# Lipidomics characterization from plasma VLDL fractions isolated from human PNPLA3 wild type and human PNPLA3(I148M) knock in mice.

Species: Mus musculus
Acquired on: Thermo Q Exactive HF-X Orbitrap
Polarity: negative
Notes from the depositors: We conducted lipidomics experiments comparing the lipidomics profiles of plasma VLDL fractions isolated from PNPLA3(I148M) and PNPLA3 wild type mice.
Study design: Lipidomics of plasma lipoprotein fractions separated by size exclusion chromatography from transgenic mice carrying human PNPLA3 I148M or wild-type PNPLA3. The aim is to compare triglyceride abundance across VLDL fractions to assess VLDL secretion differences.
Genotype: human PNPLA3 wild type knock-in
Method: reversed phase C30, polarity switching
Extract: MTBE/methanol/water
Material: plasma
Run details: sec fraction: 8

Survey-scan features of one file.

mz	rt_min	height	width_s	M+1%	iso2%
242.9437	25.40	9.5e5	7	-	-
294.9537	25.40	7.4e5	7	18	15
299.9193	25.40	3.9e5	12	-	-
443.1514	25.40	2.5e5	12	-	-
254.9911	25.42	4.9e5	8	-	-
288.9366	25.42	2.2e5	5	-	-
260.9164	25.42	2.0e5	8	-	-
232.9316	25.43	2.0e5	13	-	-
249.0064	25.43	1.9e5	15	-	-
231.9316	25.45	2.5e6	13	-	-
225.8972	25.45	8.9e5	4	-	-
257.9394	25.45	5.7e5	7	-	-
248.9014	25.45	5.3e5	18	-	-
352.8543	25.45	5.2e5	4	-	-
215.8682	25.45	4.9e5	3	-	-
233.9307	25.45	4.6e5	6	-	-
249.0491	25.45	4.4e5	7	-	-
217.8653	25.45	3.7e5	3	-	-
303.9139	25.45	3.6e5	11	-	-
348.8597	25.45	3.3e5	4	-	-
236.9300	25.45	3.1e5	6	-	-
500.7852	25.45	3.0e5	10	-	-
227.8942	25.45	3.0e5	3	-	-
259.9362	25.45	2.1e5	9	-	-
317.9657	25.45	2.0e5	13	-	-
471.9436	25.46	3.1e5	13	-	-
249.0408	25.46	2.3e5	8	-	-
249.0019	25.51	2.1e5	14	-	-
212.9106	25.52	2.2e5	13	-	-
248.9046	25.58	2.6e5	12	-	-
235.9261	25.63	7.7e6	4	-	-
225.8972	25.63	1.3e6	4	-	-
352.8541	25.63	1.2e6	3	-	-
207.9309	25.63	5.7e5	4	-	-
215.8683	25.63	4.8e5	4	-	-
239.9495	25.63	4.4e5	6	-	-
227.8943	25.63	4.2e5	5	-	-
303.9140	25.63	4.1e5	4	-	-
317.9657	25.63	3.3e5	4	-	-
235.9261	25.77	6.4e6	4	5	2
225.8972	25.77	1.1e6	4	-	-
207.9309	25.77	4.3e5	4	-	-
233.9308	25.77	4.2e5	4	-	-
303.9139	25.77	3.7e5	4	-	-
215.8683	25.77	3.7e5	4	-	-
227.8941	25.77	3.6e5	4	-	-
249.0458	25.77	3.1e5	51	-	-
352.8543	25.77	3.0e5	6	-	-
239.9496	25.77	2.6e5	5	-	-
217.8653	25.77	2.4e5	4	-	-
304.9144	25.78	5.0e5	27	7	-
248.9046	25.78	2.2e5	6	-	-
249.0419	25.81	2.0e5	8	-	-
248.9009	25.84	2.8e5	11	-	-
215.8682	25.95	2.2e5	4	-	-
248.9044	25.99	2.3e5	10	-	-
248.9616	26.11	1.2e6	15	-	-
248.8980	26.13	2.0e5	20	-	-
249.0491	26.17	1.9e5	11	-	-
248.9614	26.31	9.9e5	7	-	-
200.9191	26.35	2.1e5	50	-	-
225.8972	26.38	2.5e5	5	-	-
225.8972	26.57	4.2e5	5	-	-
248.9615	26.58	1.1e6	19	-	-
249.0434	26.71	2.1e5	8	-	-
248.8996	26.74	2.3e5	13	-	-
248.9615	26.84	1.1e6	27	-	-
249.0422	27.07	1.9e5	18	-	-
248.9014	27.10	2.7e5	24	-	-
235.9261	27.19	4.3e7	4	4	2
231.9317	27.19	2.3e7	4	-	-
249.9776	27.19	1.2e7	4	5	-
225.8973	27.19	9.1e6	4	-	-
352.8541	27.19	9.1e6	4	-	-
207.9309	27.19	4.1e6	4	-	-
299.9193	27.19	3.3e6	4	-	-
233.9305	27.19	3.1e6	4	-	-
390.8710	27.19	3.1e6	4	-	-
303.9138	27.19	2.1e6	4	27	-
242.9436	27.19	1.5e6	4	-	-
243.1100	27.19	1.1e6	4	-	-
248.9614	27.19	1.0e6	9	-	-
257.9392	27.19	9.5e5	4	-	-
362.8760	27.19	8.9e5	4	18	-
426.9682	27.19	7.6e5	4	-	-
260.9163	27.19	6.7e5	4	-	-
247.9832	27.19	6.5e5	5	-	-
289.1156	27.19	6.3e5	4	-	-
215.1147	27.19	5.6e5	4	-	-
229.0942	27.19	5.2e5	4	-	-
226.9658	27.19	4.7e5	4	-	-
275.1000	27.19	4.5e5	4	-	-
261.1207	27.19	3.7e5	4	-	-
285.9089	27.19	2.9e5	4	-	-
288.9366	27.19	2.9e5	7	-	-
247.1052	27.19	2.7e5	4	-	-
310.9311	27.19	2.7e5	4	-	-
202.9180	27.19	2.2e5	4	-	-
246.8526	27.19	2.0e5	4	-	-
249.0492	27.53	2.2e5	13	-	-
249.0457	27.54	3.2e5	26	-	-
231.9316	27.69	8.9e5	4	-	-
248.8999	27.69	3.9e5	50	-	-
225.8971	27.69	2.7e5	4	-	-
249.0490	28.22	2.8e5	8	-	-
249.0438	28.40	3.7e5	11	-	-
249.0493	28.46	3.3e5	6	-	-
248.9000	28.64	4.1e5	26	-	-
249.0496	28.72	3.3e5	6	-	-
231.9317	28.90	2.1e6	4	9	-
390.8719	28.90	2.1e5	6	-	-
257.9395	28.90	2.1e5	4	-	-
